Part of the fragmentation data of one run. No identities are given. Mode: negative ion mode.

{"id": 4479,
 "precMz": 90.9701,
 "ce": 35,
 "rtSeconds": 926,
 "mass": [90.970, 74.990, 50.002, 72.060, 56.954, 88.091],
 "y": [100.0, 11.4, 1.5, 0.9, 0.8, 0.7]}

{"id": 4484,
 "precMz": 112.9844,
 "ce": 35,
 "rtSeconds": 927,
 "mass": [68.995, 112.985],
 "y": [100.0, 6.1]}

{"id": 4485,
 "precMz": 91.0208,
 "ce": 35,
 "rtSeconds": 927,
 "mass": [74.990, 50.002, 91.021, 59.966, 64.018, 75.961],
 "y": [100.0, 30.4, 18.8, 15.4, 7.1, 6.8]}

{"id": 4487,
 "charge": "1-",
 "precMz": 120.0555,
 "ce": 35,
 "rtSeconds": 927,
 "mass": [120.056, 94.992, 79.029, 65.013, 61.987, 65.997, 105.032, 75.927, 101.042],
 "y": [100.0, 5.4, 4.2, 3.4, 2.4, 1.7, 1.7, 1.5, 1.4]}

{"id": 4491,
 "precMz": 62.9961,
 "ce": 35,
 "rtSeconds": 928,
 "mass": [62.996],
 "y": [100.0]}

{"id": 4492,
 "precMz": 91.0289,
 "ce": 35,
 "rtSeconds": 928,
 "mass": [91.029, 74.990, 50.002, 59.966, 58.931, 75.010],
 "y": [100.0, 92.9, 23.5, 6.7, 6.5, 6.1]}

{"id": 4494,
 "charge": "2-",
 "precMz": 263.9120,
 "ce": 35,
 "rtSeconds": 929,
 "mass": [224.943, 250.923, 237.932, 215.937, 251.423, 259.927, 238.433, 228.927, 216.438, 225.443],
 "y": [100.0, 95.5, 82.9, 51.8, 44.0, 39.7, 37.0, 31.9, 31.4, 26.0]}

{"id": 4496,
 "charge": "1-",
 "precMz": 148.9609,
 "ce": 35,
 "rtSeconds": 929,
 "mass": [148.961, 74.993, 75.993, 106.040, 90.970],
 "y": [100.0, 58.5, 1.8, 1.4, 1.3]}

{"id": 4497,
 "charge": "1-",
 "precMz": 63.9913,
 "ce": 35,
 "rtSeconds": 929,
 "mass": [63.991, 52.310],
 "y": [100.0, 1.1]}

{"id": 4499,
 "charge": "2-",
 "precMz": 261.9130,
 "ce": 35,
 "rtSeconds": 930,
 "mass": [257.929, 261.913, 270.919, 258.430, 235.933, 244.939, 74.993, 271.419, 224.943, 248.923],
 "y": [100.0, 61.0, 38.3, 37.1, 32.8, 25.0, 22.0, 21.6, 18.8, 16.6]}

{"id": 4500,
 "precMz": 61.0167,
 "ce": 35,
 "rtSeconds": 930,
 "mass": [60.992],
 "y": [100.0]}

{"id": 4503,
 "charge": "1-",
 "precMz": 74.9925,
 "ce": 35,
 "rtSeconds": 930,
 "mass": [74.993],
 "y": [100.0]}

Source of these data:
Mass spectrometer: Q Exactive
Study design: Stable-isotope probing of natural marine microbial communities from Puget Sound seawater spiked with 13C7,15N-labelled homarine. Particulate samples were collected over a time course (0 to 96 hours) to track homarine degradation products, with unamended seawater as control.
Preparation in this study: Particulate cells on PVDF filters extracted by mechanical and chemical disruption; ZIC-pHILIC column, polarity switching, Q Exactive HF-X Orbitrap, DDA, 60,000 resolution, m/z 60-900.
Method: HILIC negative mode DDA
Material: standard mix of compounds in water
Run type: standard
Sample: sample source: Standards
Study: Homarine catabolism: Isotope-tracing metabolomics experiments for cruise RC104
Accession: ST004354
